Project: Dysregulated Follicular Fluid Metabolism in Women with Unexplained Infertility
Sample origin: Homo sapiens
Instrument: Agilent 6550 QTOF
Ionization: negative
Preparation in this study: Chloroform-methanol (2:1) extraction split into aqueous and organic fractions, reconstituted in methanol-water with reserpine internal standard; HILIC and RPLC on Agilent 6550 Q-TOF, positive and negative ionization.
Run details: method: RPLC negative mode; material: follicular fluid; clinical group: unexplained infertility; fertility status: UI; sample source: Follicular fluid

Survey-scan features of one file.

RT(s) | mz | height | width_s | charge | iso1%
236 | 132.865 | 1.4e3 | 70 | - | -
236 | 130.987 | 7.5e2 | 16 | - | -
236 | 171.016 | 5.7e2 | 43 | - | -
236 | 188.993 | 5.2e2 | 15 | - | -
236 | 158.917 | 4.6e2 | 16 | - | -
236 | 256.998 | 4.5e2 | 18 | - | -
236 | 272.901 | 4.4e2 | 16 | - | -
236 | 130.921 | 4.3e2 | 39 | - | -
236 | 258.759 | 3.1e2 | 12 | - | -
237 | 196.807 | 3.2e3 | 418 | - | -
237 | 134.864 | 1.4e3 | 9 | - | -
237 | 117.925 | 7.8e2 | 25 | - | -
237 | 207.038 | 7.1e2 | 13 | - | -
237 | 322.998 | 6.1e2 | 15 | - | -
237 | 278.937 | 6.1e2 | 32 | - | -
237 | 448.003 | 5.1e2 | 11 | - | -
239 | 268.981 | 7.6e2 | 11 | - | -
239 | 194.983 | 6.0e2 | 29 | - | -
239 | 394.992 | 4.0e2 | 17 | - | -
240 | 198.994 | 6.2e2 | 16 | - | -
240 | 372.989 | 5.4e2 | 13 | - | -
240 | 284.988 | 4.8e2 | 9 | - | -
240 | 427.020 | 4.7e2 | 9 | - | -
240 | 254.766 | 3.7e2 | 12 | - | -
240 | 261.073 | 3.4e2 | 15 | - | -
241 | 220.982 | 8.3e2 | 19 | - | -
241 | 218.985 | 7.9e2 | 15 | - | -
241 | 221.114 | 7.9e2 | 19 | - | -
241 | 298.987 | 7.0e2 | 28 | - | -
241 | 215.007 | 5.3e2 | 12 | - | -
241 | 204.822 | 4.3e2 | 23 | - | -
241 | 202.823 | 4.2e2 | 18 | - | -
241 | 259.916 | 3.9e2 | 16 | - | -
241 | 262.849 | 3.8e2 | 27 | - | -
243 | 184.948 | 6.6e2 | 19 | - | -
243 | 250.995 | 5.7e2 | 16 | - | -
243 | 200.952 | 4.4e2 | 30 | - | -
246 | 230.983 | 1.6e3 | 23 | - | -
246 | 152.975 | 8.1e2 | 132 | - | -
246 | 129.890 | 5.7e2 | 106 | - | -
246 | 348.983 | 5.6e2 | 14 | - | -
246 | 238.089 | 5.0e2 | 27 | - | -
246 | 384.986 | 4.8e2 | 11 | - | -
246 | 277.105 | 4.7e2 | 13 | - | -
247 | 163.838 | 2.0e3 | 260 | - | -
247 | 222.842 | 1.2e3 | 17 | - | -
247 | 194.902 | 9.2e2 | 67 | - | -
247 | 209.002 | 4.9e2 | 10 | - | -
247 | 362.040 | 3.9e2 | 24 | - | -
248 | 308.992 | 1.1e3 | 16 | - | -
248 | 152.994 | 6.5e2 | 34 | - | -
248 | 203.077 | 4.4e2 | 10 | - | -
248 | 239.124 | 4.2e2 | 20 | - | -
248 | 319.032 | 4.1e2 | 10 | - | -
248 | 229.048 | 3.6e2 | 9 | - | -
248 | 187.094 | 3.5e2 | 20 | - | -
249 | 390.991 | 6.9e2 | 22 | - | -
249 | 266.799 | 6.3e2 | 17 | - | -
249 | 207.035 | 4.7e2 | 7 | - | -
249 | 392.989 | 4.6e2 | 8 | - | -
249 | 451.002 | 4.1e2 | 8 | - | -
251 | 342.992 | 7.6e2 | 10 | - | -
251 | 168.987 | 7.2e2 | 87 | - | -
251 | 290.992 | 7.0e2 | 16 | - | -
251 | 481.013 | 5.1e2 | 19 | - | -
251 | 208.842 | 3.6e2 | 20 | - | -
251 | 214.849 | 3.1e2 | 14 | - | -
252 | 321.124 | 7.7e2 | 12 | - | -
252 | 136.860 | 6.6e2 | 16 | - | -
252 | 178.083 | 6.3e2 | 10 | - | -
252 | 229.871 | 6.2e2 | 24 | - | -
252 | 543.938 | 6.0e2 | 26 | - | -
252 | 288.981 | 5.5e2 | 16 | - | -
252 | 269.832 | 3.0e2 | 7 | - | -
253 | 306.994 | 1.2e3 | 19 | - | -
253 | 143.883 | 1.1e3 | 224 | - | -
253 | 412.046 | 8.5e2 | 28 | - | -
253 | 159.854 | 8.5e2 | 24 | - | -
253 | 262.989 | 7.3e2 | 49 | - | -
253 | 382.998 | 6.1e2 | 6 | - | -
253 | 420.992 | 5.5e2 | 11 | - | -
253 | 448.009 | 4.8e2 | 9 | - | -
255 | 172.836 | 4.5e3 | 209 | 1 | 14
255 | 426.025 | 3.2e3 | 17 | - | -
255 | 288.095 | 1.7e3 | 21 | - | -
255 | 436.049 | 1.3e3 | 24 | - | -
255 | 490.000 | 1.3e3 | 23 | 1 | 37
255 | 485.980 | 1.0e3 | 21 | - | -
255 | 336.982 | 8.2e2 | 18 | - | -
255 | 182.984 | 7.8e2 | 33 | - | -
255 | 549.956 | 7.3e2 | 15 | - | -
255 | 184.946 | 7.2e2 | 35 | - | -
255 | 414.104 | 6.0e2 | 18 | - | -
255 | 541.942 | 5.2e2 | 10 | - | -
255 | 430.021 | 4.8e2 | 16 | - | -
255 | 208.999 | 4.6e2 | 30 | - | -
255 | 297.130 | 3.8e2 | 14 | - | -
255 | 415.052 | 3.8e2 | 12 | - | -
258 | 432.041 | 4.0e3 | 20 | 1 | 26
258 | 655.243 | 2.5e3 | 10 | 1 | 37
258 | 633.262 | 1.8e3 | 14 | 1 | 34
258 | 134.864 | 1.5e3 | 12 | - | -
258 | 436.082 | 1.2e3 | 15 | - | -
258 | 282.981 | 1.0e3 | 18 | - | -
258 | 224.993 | 1.0e3 | 25 | - | -
258 | 372.998 | 9.8e2 | 38 | - | -
258 | 390.058 | 9.0e2 | 24 | - | -
258 | 384.112 | 8.6e2 | 31 | - | -
258 | 179.067 | 8.1e2 | 24 | - | -
258 | 165.834 | 7.3e2 | 71 | - | -
258 | 713.202 | 6.7e2 | 10 | - | -
258 | 400.190 | 6.6e2 | 17 | - | -
258 | 267.119 | 6.6e2 | 18 | - | -
258 | 288.994 | 6.5e2 | 15 | - | -
258 | 127.000 | 5.9e2 | 24 | - | -
258 | 431.006 | 5.9e2 | 14 | - | -
258 | 471.005 | 4.8e2 | 13 | - | -
258 | 411.050 | 4.5e2 | 12 | - | -
259 | 279.003 | 8.3e2 | 16 | - | -
259 | 240.988 | 7.8e2 | 18 | - | -
259 | 186.998 | 7.7e2 | 12 | - | -
259 | 269.136 | 6.9e2 | 16 | - | -
259 | 265.105 | 6.0e2 | 24 | - | -
259 | 111.005 | 4.7e2 | 14 | - | -
259 | 483.007 | 4.4e2 | 15 | - | -
259 | 469.011 | 4.2e2 | 7 | - | -
259 | 487.979 | 3.9e2 | 14 | - | -
260 | 185.114 | 3.0e3 | 18 | - | -
260 | 428.022 | 2.0e3 | 19 | - | -
260 | 258.995 | 1.2e3 | 18 | - | -
260 | 291.118 | 1.1e3 | 21 | - | -
260 | 212.995 | 9.8e2 | 25 | - | -
260 | 410.048 | 9.7e2 | 26 | - | -
260 | 483.984 | 8.0e2 | 32 | - | -
260 | 396.986 | 7.7e2 | 9 | - | -
260 | 437.011 | 7.0e2 | 12 | - | -
260 | 260.812 | 6.5e2 | 43 | - | -
260 | 223.093 | 4.9e2 | 44 | - | -
260 | 159.873 | 4.9e2 | 8 | - | -
260 | 158.917 | 4.9e2 | 6 | - | -
260 | 450.006 | 3.4e2 | 12 | - | -
261 | 236.986 | 1.0e3 | 25 | - | -
261 | 316.986 | 9.9e2 | 16 | - | -
261 | 326.989 | 8.9e2 | 13 | - | -
261 | 222.993 | 8.7e2 | 26 | - | -
261 | 124.888 | 7.6e2 | 67 | - | -
261 | 256.983 | 7.2e2 | 8 | - | -
261 | 405.007 | 7.0e2 | 19 | - | -
261 | 297.041 | 5.5e2 | 34 | - | -
261 | 137.020 | 5.4e2 | 38 | - | -
261 | 335.110 | 5.2e2 | 10 | - | -
261 | 444.999 | 4.9e2 | 12 | - | -
263 | 281.135 | 1.4e3 | 13 | - | -
263 | 253.821 | 1.3e3 | 64 | - | -
263 | 358.989 | 1.2e3 | 36 | - | -
263 | 244.981 | 1.0e3 | 28 | - | -
263 | 310.988 | 9.7e2 | 15 | - | -
263 | 322.994 | 9.4e2 | 24 | - | -
263 | 314.984 | 9.0e2 | 14 | - | -
263 | 261.132 | 7.8e2 | 17 | - | -
263 | 238.995 | 7.3e2 | 16 | - | -
263 | 402.991 | 6.5e2 | 12 | - | -
263 | 172.997 | 5.8e2 | 11 | - | -
263 | 421.008 | 5.8e2 | 13 | - | -
263 | 208.983 | 5.6e2 | 18 | - | -
263 | 148.945 | 5.2e2 | 24 | - | -
263 | 353.156 | 4.0e2 | 21 | - | -
264 | 166.830 | 2.8e3 | 200 | - | -
264 | 176.831 | 1.4e3 | 27 | - | -
264 | 390.996 | 1.0e3 | 34 | - | -
264 | 313.007 | 9.0e2 | 6 | - | -
264 | 198.996 | 8.0e2 | 53 | - | -
264 | 253.139 | 7.6e2 | 22 | - | -
264 | 342.990 | 7.4e2 | 15 | - | -
264 | 164.993 | 7.4e2 | 24 | - | -
264 | 263.120 | 7.2e2 | 11 | - | -
264 | 293.137 | 6.6e2 | 13 | - | -
264 | 151.109 | 5.6e2 | 22 | - | -
264 | 169.082 | 4.8e2 | 14 | - | -
265 | 153.865 | 5.2e3 | 185 | - | -
265 | 116.925 | 4.9e3 | 416 | - | -
265 | 351.008 | 3.8e3 | 80 | - | -
265 | 207.098 | 1.4e3 | 35 | - | -
265 | 246.994 | 1.0e3 | 26 | - | -
265 | 268.987 | 1.0e3 | 33 | - | -
265 | 167.016 | 9.9e2 | 100 | - | -
265 | 201.828 | 8.6e2 | 23 | - | -
265 | 176.992 | 7.7e2 | 29 | - | -
265 | 132.918 | 6.4e2 | 95 | - | -
265 | 117.924 | 6.4e2 | 34 | - | -
265 | 349.127 | 5.0e2 | 19 | - | -
265 | 266.845 | 4.5e2 | 8 | - | -
267 | 158.843 | 3.0e3 | 423 | - | -
267 | 198.950 | 2.7e3 | 86 | - | -
267 | 191.104 | 1.1e3 | 30 | - | -
267 | 355.002 | 1.0e3 | 18 | - | -
267 | 291.000 | 9.3e2 | 25 | - | -
267 | 224.990 | 9.2e2 | 24 | - | -
267 | 332.988 | 9.0e2 | 27 | - | -
267 | 162.998 | 8.7e2 | 11 | - | -
267 | 297.039 | 7.5e2 | 27 | - | -
267 | 262.848 | 6.7e2 | 14 | - | -
267 | 309.131 | 6.3e2 | 20 | - | -
267 | 202.989 | 5.5e2 | 14 | - | -
267 | 112.902 | 5.5e2 | 49 | - | -
267 | 251.007 | 5.0e2 | 19 | - | -
267 | 281.243 | 4.9e2 | 17 | - | -
269 | 134.890 | 6.2e3 | 124 | - | -
269 | 193.083 | 2.0e3 | 78 | - | -
269 | 217.845 | 1.7e3 | 72 | - | -
269 | 228.985 | 1.6e3 | 52 | - | -
269 | 256.817 | 1.4e3 | 64 | - | -
269 | 230.981 | 1.2e3 | 14 | - | -
269 | 340.992 | 1.2e3 | 27 | - | -
269 | 261.808 | 1.1e3 | 33 | - | -
269 | 296.991 | 1.1e3 | 41 | - | -
269 | 282.998 | 8.6e2 | 31 | - | -
269 | 164.981 | 8.1e2 | 14 | - | -
269 | 339.137 | 7.2e2 | 10 | - | -
269 | 321.011 | 5.9e2 | 11 | - | -
269 | 337.126 | 5.1e2 | 26 | - | -
269 | 143.066 | 5.0e2 | 14 | - | -
269 | 448.004 | 4.4e2 | 12 | - | -
269 | 411.165 | 4.3e2 | 22 | - | -
270 | 239.087 | 6.3e3 | 34 | 1 | 19
270 | 195.098 | 3.2e3 | 28 | - | -
270 | 251.088 | 1.1e3 | 42 | - | -
270 | 284.994 | 1.1e3 | 18 | - | -
270 | 558.092 | 1.0e3 | 24 | - | -
270 | 172.954 | 9.5e2 | 59 | - | -
270 | 206.984 | 9.4e2 | 39 | - | -
270 | 314.980 | 9.2e2 | 16 | - | -
270 | 308.987 | 8.9e2 | 22 | - | -
270 | 392.993 | 8.2e2 | 31 | - | -
270 | 255.069 | 8.2e2 | 29 | - | -
270 | 447.087 | 8.2e2 | 54 | - | -
270 | 400.996 | 8.1e2 | 43 | - | -
270 | 208.930 | 7.4e2 | 60 | - | -
270 | 461.000 | 6.9e2 | 24 | - | -
270 | 335.106 | 6.8e2 | 10 | - | -
270 | 378.987 | 6.6e2 | 26 | - | -
270 | 481.007 | 6.3e2 | 23 | - | -
270 | 418.987 | 6.3e2 | 40 | - | -
270 | 220.922 | 6.1e2 | 31 | - | -
270 | 224.838 | 6.1e2 | 11 | - | -
270 | 430.993 | 6.1e2 | 15 | - | -
270 | 311.145 | 6.0e2 | 35 | - | -
270 | 267.121 | 5.9e2 | 18 | - | -
270 | 275.087 | 5.8e2 | 22 | - | -
270 | 178.832 | 5.3e2 | 18 | - | -
270 | 341.155 | 4.6e2 | 12 | - | -
273 | 155.862 | 3.9e3 | 141 | - | -
273 | 136.888 | 2.7e3 | 67 | - | -
273 | 362.995 | 9.2e2 | 28 | - | -
273 | 272.992 | 8.9e2 | 24 | - | -
273 | 376.987 | 8.5e2 | 37 | - | -
273 | 210.996 | 7.9e2 | 54 | - | -
273 | 319.027 | 7.6e2 | 25 | - | -
273 | 158.916 | 7.3e2 | 27 | - | -
273 | 403.003 | 7.2e2 | 17 | - | -
273 | 103.917 | 5.6e2 | 93 | - | -
273 | 302.926 | 3.8e2 | 16 | - | -
275 | 132.884 | 1.8e3 | 23 | - | -
275 | 170.830 | 1.4e3 | 47 | - | -
275 | 229.874 | 1.1e3 | 11 | - | -
275 | 262.851 | 1.1e3 | 152 | - | -
275 | 138.917 | 1.1e3 | 137 | - | -
275 | 278.984 | 1.0e3 | 30 | - | -
275 | 330.992 | 1.0e3 | 13 | - | -
275 | 368.993 | 9.7e2 | 21 | - | -
275 | 394.997 | 7.9e2 | 18 | - | -
275 | 396.996 | 7.2e2 | 15 | - | -
275 | 179.068 | 5.9e2 | 25 | - | -
275 | 225.109 | 5.7e2 | 23 | - | -
275 | 227.874 | 4.8e2 | 16 | - | -
276 | 269.135 | 9.5e2 | 25 | - | -
276 | 234.996 | 8.6e2 | 32 | - | -
276 | 305.097 | 8.4e2 | 29 | - | -
276 | 370.995 | 8.3e2 | 13 | - | -
276 | 261.069 | 7.6e2 | 18 | - | -
276 | 251.124 | 7.1e2 | 68 | - | -
276 | 343.134 | 6.8e2 | 19 | - | -
276 | 263.124 | 6.4e2 | 22 | - | -
276 | 277.100 | 6.1e2 | 17 | - | -
276 | 363.143 | 5.9e2 | 14 | - | -
276 | 224.843 | 5.7e2 | 16 | - | -
276 | 203.829 | 5.5e2 | 23 | - | -
276 | 381.953 | 5.1e2 | 26 | - | -
276 | 442.994 | 5.0e2 | 24 | - | -
277 | 130.885 | 3.7e3 | 202 | - | -
277 | 279.121 | 1.1e3 | 30 | - | -
277 | 281.132 | 9.6e2 | 24 | - | -
277 | 274.989 | 9.4e2 | 39 | - | -
277 | 379.016 | 7.2e2 | 16 | - | -
277 | 246.093 | 7.1e2 | 16 | - | -
277 | 177.089 | 6.1e2 | 10 | - | -
277 | 179.103 | 5.4e2 | 39 | - | -
277 | 323.141 | 5.3e2 | 18 | - | -
277 | 227.123 | 4.6e2 | 16 | - | -
279 | 161.840 | 2.2e3 | 197 | - | -
279 | 303.943 | 2.1e3 | 22 | - | -
279 | 269.072 | 1.8e3 | 30 | - | -
279 | 397.172 | 1.5e3 | 28 | - | -
279 | 261.010 | 1.1e3 | 11 | - | -
279 | 277.105 | 9.5e2 | 46 | - | -
279 | 364.999 | 9.2e2 | 23 | - | -
279 | 336.992 | 8.3e2 | 7 | - | -
279 | 307.938 | 7.6e2 | 23 | - | -
279 | 406.995 | 7.4e2 | 12 | - | -
279 | 175.836 | 6.9e2 | 14 | - | -
279 | 428.988 | 6.5e2 | 18 | - | -
279 | 347.119 | 5.5e2 | 28 | - | -
279 | 246.090 | 5.3e2 | 30 | - | -
279 | 370.120 | 4.5e2 | 17 | - | -
281 | 305.940 | 2.3e3 | 24 | - | -
281 | 186.995 | 8.4e2 | 19 | - | -
281 | 255.112 | 7.2e2 | 13 | - | -
281 | 260.783 | 6.6e2 | 25 | - | -
281 | 311.008 | 6.5e2 | 13 | - | -
281 | 207.037 | 3.8e2 | 16 | - | -
282 | 260.992 | 1.1e3 | 13 | - | -
282 | 405.007 | 1.1e3 | 15 | - | -
282 | 326.985 | 1.0e3 | 22 | - | -
282 | 344.988 | 9.8e2 | 11 | - | -
282 | 372.108 | 9.4e2 | 26 | - | -
282 | 353.155 | 7.7e2 | 8 | - | -
282 | 423.053 | 7.2e2 | 19 | - | -
282 | 228.153 | 7.1e2 | 25 | - | -
282 | 143.104 | 5.2e2 | 12 | - | -
282 | 202.958 | 5.0e2 | 26 | - | -
282 | 387.156 | 4.8e2 | 20 | - | -
283 | 132.881 | 1.7e3 | 22 | - | -
283 | 228.156 | 9.7e2 | 13 | - | -
283 | 382.995 | 7.9e2 | 31 | - | -
283 | 351.137 | 7.3e2 | 58 | - | -
283 | 252.937 | 7.0e2 | 34 | - | -
283 | 406.985 | 6.7e2 | 13 | - | -
283 | 278.938 | 5.7e2 | 19 | - | -
283 | 273.825 | 4.3e2 | 10 | - | -
286 | 128.888 | 3.8e3 | 180 | - | -
286 | 385.161 | 3.8e3 | 42 | - | -
286 | 230.982 | 1.2e3 | 11 | - | -
286 | 338.990 | 1.1e3 | 17 | - | -
286 | 249.108 | 9.4e2 | 78 | - | -
286 | 348.993 | 9.2e2 | 10 | - | -
286 | 256.984 | 8.6e2 | 13 | - | -
286 | 414.996 | 8.5e2 | 28 | - | -
286 | 367.002 | 8.5e2 | 11 | - | -
286 | 328.996 | 8.1e2 | 34 | - | -
286 | 440.995 | 7.6e2 | 14 | - | -
286 | 129.889 | 7.1e2 | 23 | - | -
286 | 426.988 | 6.5e2 | 6 | - | -
286 | 520.099 | 5.3e2 | 29 | - | -
287 | 186.998 | 1.1e3 | 45 | - | -
287 | 382.147 | 9.4e2 | 23 | - | -
287 | 412.997 | 9.4e2 | 11 | - | -
287 | 375.024 | 9.3e2 | 35 | - | -
287 | 279.118 | 8.9e2 | 26 | - | -
287 | 303.045 | 6.9e2 | 25 | - | -
287 | 294.167 | 6.8e2 | 15 | - | -
287 | 199.106 | 6.8e2 | 19 | - | -
287 | 463.018 | 6.5e2 | 17 | - | -
287 | 369.098 | 6.4e2 | 36 | - | -
287 | 242.074 | 6.3e2 | 14 | - | -
288 | 344.994 | 1.1e3 | 17 | - | -
288 | 325.161 | 9.4e2 | 13 | - | -
288 | 342.983 | 9.2e2 | 19 | - | -
288 | 159.851 | 9.1e2 | 39 | - | -
288 | 288.992 | 9.1e2 | 31 | - | -
288 | 270.793 | 7.9e2 | 103 | - | -
288 | 431.011 | 7.2e2 | 11 | - | -
288 | 154.949 | 6.7e2 | 12 | - | -
288 | 169.007 | 5.9e2 | 24 | - | -
288 | 320.083 | 4.6e2 | 7 | - | -
289 | 346.170 | 9.0e2 | 23 | - | -
289 | 140.992 | 7.5e2 | 73 | - | -
289 | 200.951 | 6.8e2 | 9 | - | -
289 | 165.835 | 6.2e2 | 34 | - | -
289 | 235.853 | 6.1e2 | 19 | - | -
289 | 171.016 | 5.2e2 | 26 | - | -
289 | 462.019 | 4.9e2 | 16 | - | -
289 | 337.159 | 4.7e2 | 19 | - | -
290 | 187.129 | 3.5e3 | 27 | 1 | 13
290 | 132.866 | 1.3e3 | 17 | - | -
290 | 410.998 | 1.2e3 | 51 | - | -
290 | 386.164 | 9.4e2 | 37 | - | -
290 | 312.984 | 8.4e2 | 19 | - | -
290 | 152.876 | 6.1e2 | 16 | - | -
290 | 357.106 | 6.1e2 | 13 | - | -
290 | 367.127 | 5.7e2 | 17 | - | -
290 | 232.923 | 5.6e2 | 18 | - | -
290 | 137.020 | 3.9e2 | 10 | - | -
292 | 319.113 | 1.2e3 | 37 | - | -
292 | 278.985 | 1.1e3 | 15 | - | -
292 | 507.051 | 8.3e2 | 14 | - | -
292 | 275.122 | 6.5e2 | 17 | - | -
292 | 497.002 | 5.3e2 | 18 | - | -
292 | 318.052 | 5.1e2 | 16 | - | -
292 | 266.846 | 4.0e2 | 16 | - | -
294 | 485.069 | 3.5e3 | 21 | 1 | 27
